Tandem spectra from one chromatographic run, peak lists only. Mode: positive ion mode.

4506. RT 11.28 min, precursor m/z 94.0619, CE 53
50.1893 = 0.22; 51.3611 = 0.25; 52.5154 = 0.22; 54.0344 = 0.45; 54.5197 = 0.24; 62.9806 = 0.27; 94.0625 = 1.00

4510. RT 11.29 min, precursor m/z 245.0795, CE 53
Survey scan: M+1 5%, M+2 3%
56.0499 = 1.00; 70.0657 = 0.42; 74.0604 = 0.52; 84.0807 = 0.42; 94.9686 = 0.42; 96.9177 = 0.36; 119.9779 = 0.42; 123.0085 = 0.39

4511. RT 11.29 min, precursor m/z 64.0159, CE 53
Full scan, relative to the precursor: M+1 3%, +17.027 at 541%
51.3978 = 0.58; 53.1037 = 0.50; 58.8212 = 0.52; 59.0358 = 0.52; 59.5477 = 0.56; 64.0185 = 1.00

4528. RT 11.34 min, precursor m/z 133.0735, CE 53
70.0482 = 0.01; 72.0558 = 0.01; 87.0555 = 0.03; 87.0636 = 0.01; 88.0587 = 0.05; 88.0828 = 0.01; 90.0553 = 0.54; 91.0585 = 1.00; 115.0700 = 0.03; 116.0542 = 0.02

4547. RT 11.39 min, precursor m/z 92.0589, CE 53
62.3898 = 0.91; 76.5753 = 1.00

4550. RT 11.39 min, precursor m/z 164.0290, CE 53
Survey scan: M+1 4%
60.0811 = 0.02; 62.9822 = 1.00; 120.0036 = 0.44; 164.0299 = 0.29

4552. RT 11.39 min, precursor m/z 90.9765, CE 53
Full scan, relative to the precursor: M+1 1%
56.5090 = 0.67; 58.8622 = 0.56; 62.9822 = 1.00; 67.6988 = 0.66; 79.7684 = 0.76

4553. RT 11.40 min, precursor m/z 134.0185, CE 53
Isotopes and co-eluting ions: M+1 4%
68.9420 = 0.02; 79.9008 = 0.02; 89.0599 = 0.02; 90.0558 = 0.03; 91.0588 = 0.09; 92.0595 = 1.00; 134.0194 = 0.07

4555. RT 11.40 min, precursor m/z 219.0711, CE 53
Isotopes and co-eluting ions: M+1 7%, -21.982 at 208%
62.9822 = 0.12; 84.0811 = 0.04; 91.9488 = 0.04; 136.9563 = 0.02; 168.8945 = 0.03; 219.0723 = 1.00

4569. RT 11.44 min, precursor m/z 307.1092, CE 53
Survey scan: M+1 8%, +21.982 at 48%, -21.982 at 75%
86.9932 = 0.16; 102.1099 = 0.08; 134.0191 = 0.74; 136.0493 = 0.10; 158.0305 = 0.12; 176.0410 = 1.00; 197.8460 = 0.07; 204.1467 = 0.07; 228.7881 = 0.08

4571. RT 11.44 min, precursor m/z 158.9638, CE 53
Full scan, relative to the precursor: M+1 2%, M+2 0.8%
56.9919 = 0.04; 72.0809 = 0.05; 90.9769 = 1.00; 91.9496 = 0.09; 117.0673 = 0.05; 142.0621 = 0.05

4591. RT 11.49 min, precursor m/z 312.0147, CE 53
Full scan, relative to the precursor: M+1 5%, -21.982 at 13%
50.0657 = 0.06; 62.9823 = 0.07; 74.9680 = 0.07; 86.9933 = 0.20; 91.9473 = 0.13; 91.9532 = 0.20; 134.0192 = 0.67; 135.0035 = 0.12; 158.0305 = 0.13; 176.0412 = 1.00; 215.7735 = 0.07; 244.0287 = 0.10

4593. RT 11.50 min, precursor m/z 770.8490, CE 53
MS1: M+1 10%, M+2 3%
62.9822 = 0.01; 90.9770 = 1.00; 158.9646 = 0.32; 226.9519 = 0.07; 362.9270 = 0.04; 430.9151 = 0.08; 498.9029 = 0.15; 566.8907 = 0.10; 634.8785 = 0.11; 702.8671 = 0.04

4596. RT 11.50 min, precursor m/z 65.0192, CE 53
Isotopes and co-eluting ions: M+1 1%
56.5542 = 1.00; 57.2400 = 0.96

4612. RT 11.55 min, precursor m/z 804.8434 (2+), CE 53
158.9646 = 0.76; 226.9521 = 1.00; 294.9406 = 0.03; 362.9268 = 0.15; 430.9161 = 0.23; 498.9030 = 0.12; 566.8878 = 0.14; 634.8805 = 0.14; 702.8680 = 0.23; 770.8578 = 0.20; 838.8397 = 0.20; 839.8445 = 0.03; 906.8312 = 0.22; 930.1298 = 0.03; 974.8141 = 0.20; 1042.8058 = 0.20; 1110.7947 = 0.27; 1178.7781 = 0.14; 1246.7603 = 0.18; 1314.7483 = 0.05; 1382.7444 = 0.04; 1489.4012 = 0.03

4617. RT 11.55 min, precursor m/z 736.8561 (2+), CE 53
158.9646 = 0.98; 226.9293 = 0.03; 226.9521 = 1.00; 362.9275 = 0.17; 430.9149 = 0.24; 431.9178 = 0.03; 498.9020 = 0.12; 566.8900 = 0.18; 634.8800 = 0.16; 702.8682 = 0.23; 770.8515 = 0.31; 838.8425 = 0.25; 839.8438 = 0.03; 906.8310 = 0.23; 907.8235 = 0.05; 974.8151 = 0.18; 975.8093 = 0.03; 1042.7994 = 0.12; 1110.7954 = 0.15; 1178.7703 = 0.05; 1246.7393 = 0.03; 1466.4711 = 0.03

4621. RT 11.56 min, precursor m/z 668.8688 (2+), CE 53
158.9646 = 1.00; 216.7512 = 0.05; 226.9518 = 0.72; 260.3340 = 0.05; 293.6589 = 0.04; 362.9273 = 0.23; 430.9145 = 0.31; 498.9029 = 0.13; 566.8864 = 0.18; 634.8719 = 0.23; 647.4702 = 0.05; 702.8664 = 0.27; 770.8538 = 0.26; 838.8392 = 0.22; 906.8174 = 0.13; 974.8057 = 0.17

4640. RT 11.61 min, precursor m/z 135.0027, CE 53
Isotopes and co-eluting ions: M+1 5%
57.7625 = 0.29; 76.6735 = 0.27; 89.8425 = 0.28; 91.9504 = 1.00; 98.5073 = 0.31

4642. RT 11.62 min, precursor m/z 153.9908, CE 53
55.9727 = 0.21; 77.9691 = 0.26; 82.0876 = 0.21; 136.0487 = 1.00

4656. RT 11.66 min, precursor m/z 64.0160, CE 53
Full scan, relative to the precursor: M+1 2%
50.2382 = 1.00; 55.6878 = 0.91; 57.3177 = 0.80

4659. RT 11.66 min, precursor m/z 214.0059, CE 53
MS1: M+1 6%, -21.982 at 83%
62.9821 = 0.08; 78.9480 = 0.04; 104.9931 = 0.06; 115.1156 = 0.06; 153.8811 = 0.07; 159.0639 = 0.06; 173.0302 = 0.12; 182.1972 = 0.05; 214.0069 = 1.00

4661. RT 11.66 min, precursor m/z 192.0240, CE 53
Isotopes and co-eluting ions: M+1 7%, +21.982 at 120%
61.9789 = 0.17; 62.9822 = 0.56; 153.0572 = 0.25; 174.0144 = 0.47; 174.9987 = 0.43; 192.0247 = 1.00

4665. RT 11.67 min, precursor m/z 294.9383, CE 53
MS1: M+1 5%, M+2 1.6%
62.9823 = 0.09; 71.9907 = 0.08; 91.9500 = 0.14; 145.0015 = 0.11; 145.1187 = 0.10; 214.0068 = 1.00; 275.7654 = 0.09

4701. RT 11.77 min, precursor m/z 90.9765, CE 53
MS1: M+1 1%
62.9821 = 1.00; 67.8651 = 0.38; 83.3122 = 0.38; 85.9084 = 0.33

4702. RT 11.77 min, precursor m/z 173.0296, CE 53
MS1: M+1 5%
86.0968 = 0.29; 90.9770 = 0.65; 173.0303 = 1.00

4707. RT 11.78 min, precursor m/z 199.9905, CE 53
55.6061 = 0.03; 79.0088 = 0.03; 90.9770 = 1.00; 91.9485 = 0.09; 97.2251 = 0.03; 193.2583 = 0.03

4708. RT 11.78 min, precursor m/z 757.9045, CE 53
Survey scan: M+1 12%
62.9820 = 0.06; 88.0290 = 0.04; 113.0219 = 0.03; 142.9107 = 0.03; 214.0069 = 1.00; 246.7328 = 0.04; 261.8823 = 0.04; 281.9960 = 0.05; 285.7349 = 0.04; 346.3220 = 0.05; 485.9576 = 0.10; 535.0116 = 0.04; 551.8071 = 0.05; 621.9332 = 0.06

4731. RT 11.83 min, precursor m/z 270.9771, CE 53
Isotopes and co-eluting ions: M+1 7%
63.9629 = 0.08; 91.9500 = 0.11; 135.0033 = 1.00; 213.0783 = 0.09

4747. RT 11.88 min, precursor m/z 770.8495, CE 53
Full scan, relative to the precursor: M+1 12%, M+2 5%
62.9822 = 0.03; 90.9770 = 1.00; 147.1018 = 0.01; 158.9646 = 0.34; 226.9517 = 0.06; 354.8862 = 0.02; 362.9288 = 0.02; 430.9151 = 0.07; 498.9039 = 0.17; 539.7853 = 0.01; 555.2729 = 0.01; 566.8900 = 0.12; 634.8789 = 0.13; 638.3033 = 0.01; 702.8611 = 0.05

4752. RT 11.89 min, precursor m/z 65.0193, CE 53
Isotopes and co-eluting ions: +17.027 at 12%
62.4276 = 1.00

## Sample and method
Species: Rattus norvegicus
MS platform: Thermo Q Exactive Orbitrap
This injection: material: serum; treatment: vehicle (saline); health: chronic social isolation (depression model); time: 3 weeks treatment; group: Chronic social isolation; chromatography: HILIC; SeQuant ZIC-HILIC (150 x 2.1mm,5um)
Study: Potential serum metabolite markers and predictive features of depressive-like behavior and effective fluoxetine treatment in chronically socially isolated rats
